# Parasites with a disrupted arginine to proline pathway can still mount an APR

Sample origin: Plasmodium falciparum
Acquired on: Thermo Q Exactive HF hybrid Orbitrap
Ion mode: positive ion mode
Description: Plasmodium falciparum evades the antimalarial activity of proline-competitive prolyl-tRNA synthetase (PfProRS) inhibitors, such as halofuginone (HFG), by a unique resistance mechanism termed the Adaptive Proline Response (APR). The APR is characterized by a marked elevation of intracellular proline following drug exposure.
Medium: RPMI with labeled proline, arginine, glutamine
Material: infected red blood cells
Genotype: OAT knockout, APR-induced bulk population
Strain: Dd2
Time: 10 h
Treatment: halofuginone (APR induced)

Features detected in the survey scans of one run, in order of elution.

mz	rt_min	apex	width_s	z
118.065	0.48	1.5e6	1	1
75.100	0.48	1.2e6	1	-
141.000	0.49	2.1e6	2	1
231.116	0.49	2.0e6	2	-
171.149	0.49	7.8e5	4	1
194.154	0.49	7.6e5	5	1
77.038	0.49	6.4e5	2	1
215.089	0.49	6.3e5	1	-
212.074	0.49	6.3e5	2	1
130.159	0.49	3.7e5	11	-
118.065	0.49	1.4e6	1	1
118.123	0.49	1.2e6	1	-
279.093	0.50	8.7e5	27	1
173.201	0.50	7.9e5	2	-
145.170	0.50	6.1e5	4	1
195.088	0.50	9.7e5	2	-
100.076	0.51	3.8e6	2	-
163.133	0.51	8.0e5	3	-
197.173	0.52	5.0e5	2	-
173.201	0.52	8.1e5	2	-
75.100	0.53	1.4e6	5	-
100.076	0.54	3.6e6	3	-
100.112	0.54	9.6e5	1	1
201.232	0.54	3.4e6	7	1
118.123	0.54	1.6e6	5	-
171.185	0.54	1.4e6	7	-
128.143	0.54	1.4e6	5	1
146.154	0.54	4.5e5	6	1
173.201	0.55	8.3e5	2	1
195.088	0.55	6.7e5	1	-
141.000	0.56	6.7e5	3	-
173.201	0.57	7.7e5	3	-
145.170	0.57	5.7e5	4	-
100.076	0.58	3.8e6	2	1
158.027	0.59	1.3e6	2	-
146.154	0.59	4.0e5	2	-
100.112	0.60	8.2e5	2	-
100.076	0.60	3.6e6	3	-
100.112	0.61	7.9e5	2	-
201.232	0.61	2.1e6	5	-
125.090	0.62	4.0e5	3	1
195.088	0.62	8.7e5	6	-
141.000	0.63	5.4e5	2	-
118.123	0.63	1.2e6	1	-
100.112	0.63	7.1e5	2	-
196.170	0.64	3.7e6	5	-
145.170	0.65	4.8e5	3	-
118.065	0.65	6.0e5	2	-
199.189	0.65	5.8e5	1	-
171.185	0.66	6.5e5	2	-
118.065	0.67	5.6e5	2	-
145.170	0.67	4.5e5	1	-
158.027	0.68	1.2e6	3	-
199.189	0.69	5.8e5	1	-
100.112	0.69	5.9e5	2	-
171.185	0.69	4.9e5	4	-
145.170	0.69	4.7e5	5	-
163.133	0.70	5.0e5	12	-
196.170	0.71	3.6e6	2	-
118.123	0.71	1.1e6	2	-
75.100	0.71	1.0e6	4	-
141.000	0.71	4.7e5	2	-
195.088	0.71	8.4e5	6	-
158.027	0.72	9.0e5	1	-
100.112	0.72	6.4e5	4	-
100.075	0.74	3.5e6	3	-
118.065	0.75	5.7e5	2	-
216.085	0.75	7.6e5	5	-
141.000	0.75	5.3e5	2	-
196.169	0.75	3.6e6	7	-
171.185	0.75	4.2e5	1	-
195.088	0.76	8.4e5	2	-
100.076	0.77	3.3e6	2	-
158.027	0.78	1.2e6	2	-
118.065	0.78	5.2e5	1	-
118.123	0.78	9.9e5	6	-
195.088	0.78	8.9e5	2	-
100.112	0.78	5.6e5	5	-
171.185	0.78	4.1e5	2	-
201.232	0.79	1.1e6	18	-
75.100	0.80	8.8e5	3	-
118.065	0.80	5.5e5	3	-
171.185	0.80	4.0e5	2	-
171.149	0.80	3.8e5	6	-
100.076	0.80	3.4e6	2	-
158.027	0.80	9.8e5	2	-
141.000	0.80	4.1e5	2	-
158.027	0.82	1.0e6	2	-
118.065	0.85	5.4e5	2	-
141.000	0.85	4.4e5	2	-
145.170	0.85	3.7e5	2	-
196.170	0.85	3.6e6	2	1
171.185	0.85	4.1e5	1	-
195.088	0.86	9.6e5	3	-
118.123	0.87	7.9e5	3	-
100.076	0.88	3.6e6	4	-
75.100	0.88	7.2e5	2	-
118.065	0.88	5.5e5	2	-
171.149	0.89	3.9e5	2	-
195.088	0.89	1.0e6	1	-
163.133	0.89	3.9e5	1	-
158.027	0.90	1.2e6	8	-
141.000	0.90	4.4e5	3	-
195.088	0.91	9.2e5	2	-
171.185	0.91	4.0e5	2	-
163.133	0.92	4.0e5	13	-
118.123	0.94	7.4e5	3	-
125.090	0.94	7.3e5	3	-
171.149	0.94	4.1e5	4	-
103.131	0.96	9.0e5	5	-
75.100	0.96	5.7e5	2	-
141.000	0.97	4.5e5	2	-
171.185	0.97	4.3e5	3	-
128.143	0.98	4.4e5	2	-
199.188	0.99	6.7e5	4	-
100.076	0.99	3.4e6	1	-
195.088	0.99	1.0e6	5	-
100.076	1.00	3.6e6	2	-
141.000	1.00	3.9e5	3	-
196.170	1.01	3.8e6	14	-
118.123	1.01	6.3e5	6	-
128.143	1.01	4.3e5	1	-
171.149	1.01	4.1e5	4	-
100.076	1.03	3.4e6	1	-
199.189	1.03	6.4e5	1	-
141.000	1.04	4.6e5	2	-
100.076	1.05	3.4e6	1	-
186.221	1.05	1.0e6	4	-
75.100	1.06	4.4e5	2	-
171.185	1.06	4.3e5	4	-
195.088	1.06	1.1e6	6	-
171.185	1.07	4.5e5	1	-
158.027	1.08	9.3e5	1	-
171.149	1.10	4.5e5	4	-
125.090	1.10	1.0e6	2	-
199.188	1.10	6.7e5	4	-
118.123	1.10	5.3e5	7	-
100.076	1.10	3.6e6	2	-
128.143	1.10	4.6e5	21	-
141.000	1.11	4.2e5	3	-
196.169	1.11	3.9e6	2	-
100.075	1.12	3.6e6	2	-
158.027	1.12	1.2e6	4	-
272.969	1.12	6.5e5	2	-
103.131	1.13	7.2e5	3	-
269.034	1.13	5.2e5	7	1
171.185	1.13	4.3e5	4	-
341.103	1.13	3.8e5	5	1
195.088	1.13	1.2e6	7	-
141.000	1.14	4.8e5	3	-
171.149	1.14	4.1e5	3	-
186.222	1.14	8.9e5	2	-
196.170	1.15	3.9e6	2	-
100.076	1.15	3.9e6	2	-
250.987	1.15	2.4e6	10	-
158.027	1.15	1.2e6	3	-
216.085	1.16	7.9e5	12	-
118.065	1.16	5.9e5	17	-
125.090	1.17	1.0e6	3	-
201.232	1.17	9.1e5	1	-
265.003	1.17	7.6e5	5	-
199.188	1.18	6.8e5	3	-
158.027	1.18	1.1e6	2	-
401.303	1.18	5.4e5	5	-
201.232	1.20	9.4e5	2	-
171.185	1.21	4.1e5	3	-
355.063	1.21	3.4e6	7	1
171.149	1.21	4.2e5	3	-
100.075	1.22	3.7e6	3	-
320.315	1.22	1.0e6	7	1
377.196	1.22	3.9e5	7	1
445.330	1.23	8.1e5	6	1
355.214	1.23	4.7e5	7	1
400.272	1.23	4.5e5	7	1
372.241	1.23	3.7e5	7	1
275.257	1.23	9.9e5	7	1
292.284	1.23	7.8e5	7	-
201.232	1.24	9.0e5	3	-
141.000	1.24	4.3e5	3	-
195.088	1.25	1.1e6	3	-
171.149	1.25	4.2e5	3	-
100.076	1.26	3.4e6	1	-
250.987	1.26	1.7e6	2	-
100.075	1.27	3.7e6	2	-
195.088	1.27	1.2e6	2	-
392.373	1.28	8.4e5	6	-
517.388	1.29	3.9e5	6	1
74.096	1.29	3.9e6	8	-
171.149	1.29	3.9e5	1	-
141.000	1.30	4.6e5	2	-
364.341	1.30	3.8e6	6	1
336.310	1.30	2.0e6	7	1
250.987	1.30	1.9e6	8	-
416.267	1.30	1.5e6	6	1
489.356	1.30	1.4e6	6	1
444.298	1.30	1.1e6	6	-
319.283	1.30	1.1e6	7	1
421.222	1.30	4.6e5	8	1
163.133	1.31	3.9e5	12	-
100.076	1.31	3.7e6	3	-
